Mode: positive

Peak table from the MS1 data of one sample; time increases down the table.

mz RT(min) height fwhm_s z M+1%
429.288 13.29 5.3e0 4 - -
140.991 13.30 5.6e1 3 - -
113.515 13.30 6.1e0 4 - -
128.953 13.32 2.9e1 5 - -
131.928 13.32 4.1e0 4 - -
183.966 13.33 2.7e1 8 - -
117.960 13.33 1.3e1 5 - -
149.947 13.34 7.1e0 4 - -
560.538 13.34 5.7e0 3 - -
101.073 13.35 2.2e1 4 - -
267.898 13.36 8.0e0 4 - -
128.946 13.37 2.3e1 3 - -
526.427 13.37 1.6e1 6 - -
101.011 13.37 1.1e1 5 - -
109.963 13.37 5.0e0 9 - -
143.962 13.38 6.8e1 22 - -
186.974 13.38 5.9e1 4 - -
130.970 13.38 1.2e1 4 - -
100.959 13.38 1.1e1 4 - -
142.984 13.39 2.0e1 4 - -
126.969 13.39 1.6e1 6 - -
101.020 13.39 8.1e0 4 - -
583.646 13.39 4.1e0 4 - -
112.519 13.40 4.5e1 14 - -
101.507 13.40 1.6e1 10 - -
114.074 13.40 7.1e0 10 - -
110.943 13.40 6.6e0 5 - -
314.892 13.40 6.1e0 4 - -
110.017 13.41 4.7e1 21 - -
284.909 13.41 2.1e1 3 - -
108.017 13.41 1.1e1 8 - -
101.005 13.41 1.1e1 3 - -
137.967 13.42 3.8e1 4 - -
125.958 13.42 1.5e1 5 - -
151.976 13.42 1.4e1 8 - -
166.992 13.42 8.4e0 6 - -
141.000 13.43 4.4e1 3 - -
112.961 13.43 9.1e0 4 - -
146.988 13.43 6.1e0 5 - -
443.312 13.44 2.1e1 3 - -
